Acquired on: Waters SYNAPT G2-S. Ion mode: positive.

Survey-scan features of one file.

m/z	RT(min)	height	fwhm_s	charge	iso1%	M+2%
824.490	8.99	6.0e2	6	-	-	-
603.467	8.99	5.9e2	9	1	44	-
597.956	8.99	5.3e2	7	-	-	-
711.992	8.99	5.0e2	8	-	-	-
652.992	8.99	4.9e2	5	-	-	-
545.968	8.99	4.7e2	7	-	-	-
575.975	9.00	1.1e3	7	-	-	-
730.091	9.00	1.1e3	7	1	48	-
365.012	9.00	7.3e2	10	-	-	-
672.593	9.02	1.0e3	8	1	47	-
615.097	9.02	9.0e2	9	1	46	-
637.195	9.02	7.7e2	9	-	-	-
766.983	9.02	6.4e2	5	-	-	-
752.189	9.02	5.9e2	11	-	-	-
788.583	9.02	4.8e2	8	-	-	-
374.128	9.04	8.5e2	6	1	26	-
375.224	9.04	6.5e2	9	-	-	-
346.125	9.04	5.1e2	11	-	-	-
728.924	9.06	7.8e2	13	-	-	-
487.164	9.07	1.4e3	8	1	32	14
326.115	9.07	1.3e3	7	-	-	-
375.220	9.07	8.2e2	8	-	-	-
835.244	9.07	7.1e2	15	1	31	28
348.070	9.07	6.6e2	6	-	-	-
320.133	9.11	4.9e2	6	-	-	-
259.128	9.12	1.1e3	15	-	-	-
209.059	9.12	8.2e2	7	-	-	-
363.165	9.14	1.4e3	7	1	22	-
334.143	9.14	9.8e2	8	-	-	-
120.011	9.14	8.3e2	8	-	-	-
277.139	9.14	6.7e2	12	-	-	-
262.140	9.14	6.4e2	7	-	-	-
173.020	9.17	1.2e3	6	-	-	-
192.050	9.17	8.1e2	8	-	-	-
810.372	9.17	6.2e2	21	-	-	-
268.135	9.17	5.1e2	18	-	-	-
724.334	9.17	4.6e2	24	-	-	-
335.073	9.19	1.9e3	7	-	-	-
273.119	9.19	5.9e2	7	-	-	-
261.035	9.19	5.2e2	6	-	-	-
130.050	9.20	2.5e3	7	-	-	-
203.066	9.20	2.3e3	7	1	16	-
175.071	9.20	9.1e2	7	-	-	-
106.050	9.20	8.2e2	7	-	-	-
243.059	9.20	7.5e2	7	-	-	-
255.105	9.20	7.3e2	32	-	-	-
186.039	9.20	7.2e2	6	-	-	-
212.091	9.20	4.7e2	11	-	-	-
305.302	9.22	1.9e3	51	-	-	-
240.268	9.22	1.3e3	37	-	-	-
259.139	9.22	8.4e2	9	-	-	-
262.104	9.22	7.7e2	9	-	-	-
284.086	9.22	6.3e2	11	-	-	-
638.300	9.22	5.3e2	22	-	-	-
278.087	9.22	5.2e2	11	-	-	-
381.147	9.22	5.0e2	20	-	-	-
230.077	9.24	7.7e2	6	-	-	-
173.055	9.24	5.1e2	6	-	-	-
227.110	9.26	9.5e2	23	-	-	-
328.126	9.26	8.8e2	11	-	-	-
206.044	9.26	7.7e2	16	-	-	-
545.111	9.26	6.8e2	4	-	-	-
333.165	9.26	5.7e2	3	-	-	-
264.088	9.26	5.0e2	12	-	-	-
421.083	9.26	4.6e2	13	-	-	-
364.062	9.27	1.7e3	9	1	20	12
289.150	9.27	1.1e3	13	-	-	-
328.124	9.27	8.9e2	8	-	-	-
313.139	9.27	6.8e2	22	-	-	-
408.051	9.27	6.6e2	7	-	-	-
472.155	9.27	6.3e2	4	-	-	-
231.060	9.27	6.1e2	14	-	-	-
233.149	9.27	5.9e2	7	-	-	-
260.087	9.29	2.4e3	5	-	-	-
332.145	9.29	2.2e3	6	-	-	-
126.055	9.29	2.1e3	47	-	-	-
279.154	9.29	1.6e3	14	-	-	-
136.062	9.29	1.5e3	9	-	-	-
834.237	9.29	1.4e3	112	1	58	-
114.066	9.29	9.7e2	6	-	-	-
533.218	9.29	7.0e2	4	-	-	-
262.129	9.29	6.4e2	6	-	-	-
426.062	9.29	6.2e2	6	-	-	-
128.070	9.29	5.8e2	10	-	-	-
268.138	9.29	5.0e2	9	-	-	-
248.115	9.29	4.9e2	7	-	-	-
299.149	9.31	1.9e3	24	-	-	-
284.330	9.31	1.1e3	28	1	22	-
511.114	9.31	7.2e2	4	-	-	-
144.101	9.31	6.2e2	28	-	-	-
358.134	9.31	5.8e2	5	-	-	-
363.169	9.31	5.0e2	8	-	-	-
438.076	9.31	4.9e2	13	-	-	-
514.532	9.32	1.4e3	51	-	-	-
275.159	9.32	1.4e3	15	1	17	-
110.060	9.32	7.2e2	7	-	-	-
283.128	9.32	7.1e2	21	-	-	-
242.076	9.32	6.7e2	5	-	-	-
295.093	9.32	6.6e2	8	-	-	-
236.149	9.32	6.5e2	22	-	-	-
293.169	9.32	6.0e2	20	-	-	-
310.137	9.32	5.8e2	9	-	-	-
252.170	9.32	5.1e2	12	-	-	-
443.164	9.32	5.0e2	7	-	-	-
412.122	9.34	2.4e3	5	-	-	-
426.138	9.34	1.6e3	4	-	-	-
687.200	9.34	8.2e2	18	-	-	-
253.154	9.34	7.2e2	13	-	-	-
238.154	9.34	5.8e2	8	-	-	-
204.086	9.34	5.4e2	7	-	-	-
315.083	9.34	5.3e2	6	-	-	-
401.120	9.34	4.9e2	5	-	-	-
180.102	9.36	2.6e3	8	1	12	-
112.050	9.36	2.1e3	5	-	-	-
268.165	9.36	1.2e3	15	-	-	-
337.170	9.36	9.7e2	18	-	-	-
399.162	9.36	8.2e2	7	-	-	-
263.078	9.36	7.5e2	6	-	-	-
247.104	9.36	7.1e2	4	-	-	-
365.103	9.36	5.9e2	10	-	-	-
408.161	9.36	5.6e2	7	-	-	-
346.039	9.36	4.8e2	4	-	-	-
245.056	9.36	4.7e2	17	-	-	-
262.103	9.38	1.6e3	3	-	-	-
319.124	9.38	1.5e3	5	-	-	-
303.063	9.38	9.9e2	7	-	-	-
321.072	9.38	9.0e2	6	-	-	-
290.145	9.38	6.8e2	9	-	-	-
301.113	9.38	6.1e2	8	-	-	-
248.087	9.39	1.1e3	6	-	-	-
200.037	9.39	1.0e3	7	-	-	-
257.059	9.39	7.7e2	5	-	-	-
264.054	9.39	6.1e2	7	-	-	-
218.048	9.39	4.7e2	8	-	-	-
198.076	9.39	4.7e2	23	-	-	-
832.239	9.41	2.0e3	113	-	-	-
204.032	9.41	1.0e3	5	-	-	-
673.276	9.41	5.8e2	5	-	-	-
457.162	9.41	5.3e2	13	-	-	-
189.087	9.46	7.6e2	7	-	-	-
416.857	9.46	5.5e2	5	-	-	-
541.171	9.46	5.0e2	13	-	-	-
158.951	9.46	4.9e2	7	-	-	-
182.081	9.47	2.1e3	13	-	-	-
358.112	9.47	2.1e3	12	1	19	-
138.055	9.47	1.2e3	24	-	-	-
540.166	9.47	8.5e2	5	-	-	-
246.006	9.47	6.1e2	6	-	-	-
304.161	9.49	1.0e3	9	-	-	-
361.207	9.49	6.8e2	5	-	-	-
428.174	9.51	2.5e3	6	1	21	-
410.164	9.51	1.8e3	15	-	-	-
248.112	9.51	6.7e2	5	-	-	-
285.052	9.51	6.0e2	7	-	-	-
213.124	9.51	5.1e2	10	-	-	-
331.147	9.51	5.1e2	13	-	-	-
210.112	9.52	1.3e3	24	-	-	-
273.119	9.52	7.7e2	4	-	-	-
458.128	9.52	5.5e2	12	-	-	-
761.228	9.52	5.5e2	8	-	-	-
206.156	9.52	4.8e2	10	-	-	-
273.144	9.54	1.1e3	9	1	21	-
142.049	9.54	5.6e2	15	-	-	-
385.146	9.54	5.2e2	5	-	-	-
249.144	9.56	1.4e3	9	-	-	-
135.030	9.56	7.0e2	4	-	-	-
611.181	9.56	6.1e2	33	1	41	-
576.756	9.56	5.6e2	6	-	-	-
533.217	9.56	5.1e2	6	-	-	-
186.021	9.58	2.5e3	19	-	-	-
137.045	9.58	1.0e3	5	-	-	-
189.134	9.58	7.6e2	20	-	-	-
307.058	9.59	2.0e3	5	1	16	-
214.017	9.59	1.1e3	6	-	-	-
271.038	9.59	1.1e3	6	-	-	-
261.054	9.59	6.5e2	5	-	-	-
749.280	9.59	5.8e2	15	-	-	-
140.016	9.59	4.8e2	7	-	-	-
355.068	9.59	4.7e2	22	-	-	-
188.037	9.59	4.7e2	8	-	-	-
290.086	9.61	1.7e3	6	-	-	-
280.963	9.61	1.7e3	10	1	17	-
308.097	9.61	1.5e3	4	1	12	-
170.081	9.61	9.5e2	46	-	-	-
688.167	9.61	9.1e2	5	-	-	-
672.193	9.61	7.5e2	10	1	22	-
182.987	9.61	7.4e2	10	-	-	-
158.950	9.61	5.2e2	18	-	-	-
416.859	9.63	1.2e3	9	-	-	-
283.138	9.63	8.6e2	6	-	-	-
470.148	9.63	7.7e2	8	-	-	-
336.892	9.63	6.7e2	7	-	-	-
591.119	9.63	6.6e2	4	-	-	-
277.139	9.63	6.2e2	16	-	-	-
305.146	9.63	5.7e2	14	-	-	-
100.039	9.63	4.7e2	9	-	-	-
819.286	9.64	1.5e3	6	-	-	-
348.139	9.64	1.3e3	8	-	-	-
128.034	9.64	8.0e2	4	-	-	-
204.086	9.64	7.0e2	9	-	-	-
